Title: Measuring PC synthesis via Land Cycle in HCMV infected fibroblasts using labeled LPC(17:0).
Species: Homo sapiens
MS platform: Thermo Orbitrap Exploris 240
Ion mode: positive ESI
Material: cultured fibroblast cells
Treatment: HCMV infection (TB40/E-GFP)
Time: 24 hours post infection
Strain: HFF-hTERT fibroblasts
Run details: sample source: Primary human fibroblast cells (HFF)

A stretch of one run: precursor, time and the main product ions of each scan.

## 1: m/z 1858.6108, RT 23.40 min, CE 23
* 153.8305: 778
* 156.4308: 829
* 384.6996: 871
* 1047.0361: 984
* 1061.8059: 958
* 1704.9047: 919
* 1797.2426: 999

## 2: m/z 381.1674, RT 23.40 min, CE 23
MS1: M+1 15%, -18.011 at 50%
* 89.0407: 78
* 122.9387: 78
* 193.1420: 68
* 202.0889: 125
* 305.3512: 74
* 312.8610: 189
* 340.7700: 73
* 381.1675: 999

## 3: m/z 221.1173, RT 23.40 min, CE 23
* 52.0767: 70
* 90.9766: 311
* 135.9078: 76
* 170.1218: 77
* 218.9646: 78
* 221.1170: 999

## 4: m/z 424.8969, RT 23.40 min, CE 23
* 65.0471: 496
* 74.9103: 471
* 85.9968: 467
* 263.9982: 545
* 269.0727: 558
* 356.8499: 999

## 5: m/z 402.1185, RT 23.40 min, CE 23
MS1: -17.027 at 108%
* 53.9556: 843
* 54.6023: 738
* 55.7859: 844
* 59.8027: 777
* 62.2318: 877
* 63.7924: 999
* 75.5764: 847
* 83.3168: 902
* 84.5557: 917
* 85.4084: 874
* 87.6731: 844
* 92.1425: 907
* 204.0281: 874

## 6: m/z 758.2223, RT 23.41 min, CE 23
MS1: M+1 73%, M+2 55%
* 87.9822: 63
* 149.0452: 68
* 150.9879: 49
* 167.0557: 107
* 221.0844: 180
* 225.0432: 170
* 239.0950: 274
* 281.0513: 355
* 295.1036: 50
* 299.0619: 999
* 300.0631: 57
* 341.0186: 91
* 355.0702: 494
* 359.0290: 345
* 369.1237: 57
* 415.0369: 519
* 429.0888: 742
* 475.0011: 54
* 479.3808: 47
* 503.1071: 519
* 563.0797: 61
* 670.1020: 48
* 748.0182: 53
* 758.2243: 62

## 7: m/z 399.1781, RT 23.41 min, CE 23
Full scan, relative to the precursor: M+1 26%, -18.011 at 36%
* 69.0317: 20
* 88.9646: 21
* 94.0277: 22
* 116.9486: 22
* 134.9886: 21
* 184.0000: 22
* 216.9642: 20
* 281.9704: 21
* 348.9552: 18
* 399.1776: 999

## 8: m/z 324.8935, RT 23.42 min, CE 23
* 61.0053: 866
* 63.0075: 875
* 63.9755: 892
* 64.9515: 876
* 101.8515: 999
* 196.2352: 951
* 199.8416: 844
* 237.1073: 893

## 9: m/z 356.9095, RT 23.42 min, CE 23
* 65.0214: 906
* 75.1815: 814
* 77.5719: 865
* 80.7161: 989
* 86.1446: 999
* 97.7104: 932
* 128.4981: 900
* 151.3129: 777
* 223.7261: 883
* 353.6272: 883

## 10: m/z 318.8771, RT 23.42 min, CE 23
* 117.1009: 906
* 138.0325: 875
* 179.1348: 909
* 246.8055: 999
* 281.9508: 883

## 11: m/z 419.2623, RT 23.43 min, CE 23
* 53.2801: 740
* 54.4349: 839
* 66.2464: 964
* 79.0952: 796
* 110.1698: 730
* 141.9110: 999
* 173.6983: 809
* 186.4934: 765
* 302.7715: 799

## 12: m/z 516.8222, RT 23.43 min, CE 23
* 103.0748: 999
* 107.8920: 833
* 212.9942: 902
* 291.0382: 803
* 310.8022: 964

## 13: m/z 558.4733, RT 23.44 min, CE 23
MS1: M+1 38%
* 79.9598: 715
* 82.9525: 999
* 83.9027: 672
* 108.9275: 772
* 134.9378: 722
* 184.8575: 685
* 216.2735: 670
* 282.2682: 768
* 304.1441: 770
* 358.9195: 742
* 390.9628: 855

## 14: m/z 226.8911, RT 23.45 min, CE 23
* 165.1685: 489
* 202.0889: 999
* 226.8910: 982

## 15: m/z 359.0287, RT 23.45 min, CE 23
* 82.1032: 894
* 103.1275: 819
* 130.1662: 868
* 176.1418: 847
* 210.2626: 903
* 251.2819: 999

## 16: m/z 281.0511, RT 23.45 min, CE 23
* 59.3693: 542
* 86.6661: 431
* 97.4433: 503
* 99.2884: 404
* 135.7914: 472
* 206.7456: 440
* 281.0507: 999

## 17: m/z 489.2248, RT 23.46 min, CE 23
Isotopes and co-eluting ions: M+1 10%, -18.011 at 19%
* 75.0232: 77
* 121.0563: 81
* 180.8718: 71
* 268.1527: 75
* 286.1392: 84
* 415.3398: 77
* 418.9962: 78
* 489.2243: 999

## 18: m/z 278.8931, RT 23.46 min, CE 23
* 53.9181: 807
* 57.0213: 999

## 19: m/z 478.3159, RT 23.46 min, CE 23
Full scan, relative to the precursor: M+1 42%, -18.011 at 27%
* 58.2997: 833
* 62.8000: 924
* 66.2950: 985
* 69.1438: 888
* 71.6769: 940
* 85.6867: 979
* 86.2120: 959
* 110.2463: 912
* 116.1224: 928
* 124.6485: 887
* 214.4863: 900
* 392.8817: 999
* 403.7085: 923

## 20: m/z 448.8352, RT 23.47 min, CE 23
* 76.0878: 881
* 277.1740: 999
* 304.7994: 856
* 435.9015: 959

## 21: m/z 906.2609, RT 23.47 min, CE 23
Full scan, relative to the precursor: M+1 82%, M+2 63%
* 247.9660: 320
* 300.1824: 363
* 350.0927: 314
* 355.0699: 637
* 429.0887: 999

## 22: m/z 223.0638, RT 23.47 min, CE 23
* 132.8240: 192
* 203.0617: 219
* 223.0636: 999

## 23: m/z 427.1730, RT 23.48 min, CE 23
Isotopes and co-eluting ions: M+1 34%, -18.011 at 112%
* 76.3315: 174
* 78.7388: 193
* 256.7466: 184
* 427.1721: 999

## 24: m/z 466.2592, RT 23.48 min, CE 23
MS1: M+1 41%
* 53.3195: 863
* 62.0656: 984
* 66.7631: 957
* 110.6343: 827
* 180.4133: 999
* 339.1219: 830
* 343.3529: 832

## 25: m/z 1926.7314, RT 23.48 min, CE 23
* 165.5936: 535
* 202.0888: 999
* 347.5578: 530
* 407.9059: 545
* 471.8721: 599
* 537.9691: 522
* 577.3511: 559
* 877.9767: 683
* 968.1740: 539
* 1021.9779: 651
* 1299.4856: 743
* 1586.5109: 604
* 1785.2327: 628

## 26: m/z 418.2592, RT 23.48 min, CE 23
* 77.9457: 797
* 127.1487: 770
* 182.9729: 924
* 208.9550: 806
* 282.9049: 999

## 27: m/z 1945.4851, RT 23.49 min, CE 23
* 161.6696: 690
* 178.3341: 543
* 302.1860: 669
* 438.0036: 674
* 905.5109: 783
* 1166.9088: 676
* 1723.3586: 999

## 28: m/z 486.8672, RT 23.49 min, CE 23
* 54.5710: 865
* 55.1210: 792
* 58.4388: 813
* 59.1454: 836
* 77.7737: 911
* 79.7054: 770
* 124.4032: 842
* 142.5272: 910
* 144.3849: 845
* 233.6692: 999
* 338.3775: 880
* 347.1962: 925

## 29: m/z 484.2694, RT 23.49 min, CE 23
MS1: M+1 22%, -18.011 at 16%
* 58.9908: 733
* 251.7356: 659
* 283.1371: 712
* 393.2371: 769
* 484.2734: 999

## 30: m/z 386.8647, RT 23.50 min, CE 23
* 51.9438: 861
* 57.0031: 788
* 167.0202: 851
* 358.7656: 999

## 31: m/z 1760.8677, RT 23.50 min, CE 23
* 153.6163: 677
* 172.4736: 549
* 189.3938: 576
* 202.0887: 999
* 287.2908: 751
* 308.7101: 659
* 457.4352: 613
* 476.8454: 563
* 513.3912: 669
* 533.5798: 679
* 961.8063: 646
* 1188.8700: 585

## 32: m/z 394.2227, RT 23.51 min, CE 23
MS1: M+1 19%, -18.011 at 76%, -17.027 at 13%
* 62.0606: 741
* 81.0054: 785
* 88.9782: 999
* 167.9752: 749
* 243.1908: 877
* 321.7959: 792
* 329.0741: 730
* 343.7780: 864

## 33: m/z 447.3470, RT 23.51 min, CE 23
* 57.8762: 738
* 60.6269: 870
* 62.0160: 781
* 93.8365: 867
* 109.4837: 818
* 117.3804: 921
* 117.7977: 913
* 118.6007: 867
* 123.7240: 999
* 280.3285: 851
* 342.4826: 895
* 411.2605: 939

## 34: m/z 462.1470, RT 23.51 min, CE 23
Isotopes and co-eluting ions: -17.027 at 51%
* 109.8614: 781
* 175.0283: 807
* 268.1464: 999
* 333.3229: 765

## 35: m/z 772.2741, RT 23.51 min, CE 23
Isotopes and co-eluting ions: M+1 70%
* 80.9480: 999
* 107.9667: 760
* 135.8383: 623
* 209.9801: 720
* 239.1525: 620
* 283.0162: 664
* 492.9257: 703
* 641.7045: 785
* 694.2342: 676
* 758.1675: 563

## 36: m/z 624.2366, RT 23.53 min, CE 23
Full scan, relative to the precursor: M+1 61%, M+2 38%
* 151.0506: 648
* 184.9162: 619
* 217.7816: 712
* 221.0844: 999
* 287.9217: 759
* 298.0165: 704
* 466.0889: 771
* 526.4857: 770
* 534.7115: 640

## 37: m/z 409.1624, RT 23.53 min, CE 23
* 75.0682: 250
* 94.0288: 268
* 223.0543: 302
* 409.1633: 999

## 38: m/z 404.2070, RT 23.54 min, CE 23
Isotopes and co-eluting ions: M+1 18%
* 50.5696: 923
* 50.5735: 795
* 53.7224: 780
* 61.0003: 821
* 90.1502: 938
* 101.2326: 836
* 108.6399: 850
* 153.3056: 792
* 153.3637: 880
* 233.9521: 999
* 324.4218: 959
* 396.8721: 765

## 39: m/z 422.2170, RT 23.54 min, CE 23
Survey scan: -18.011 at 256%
* 76.9741: 803
* 78.9581: 782
* 80.9630: 959
* 144.9673: 785
* 223.2630: 999
* 241.7925: 757
* 377.7808: 838
* 411.7055: 764

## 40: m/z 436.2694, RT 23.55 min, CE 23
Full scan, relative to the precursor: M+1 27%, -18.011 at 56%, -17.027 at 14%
* 72.4396: 835
* 81.1195: 805
* 83.9951: 894
* 84.2248: 799
* 86.6012: 804
* 96.7929: 982
* 104.0117: 999
* 142.5878: 795
* 145.8035: 745
* 400.9273: 875
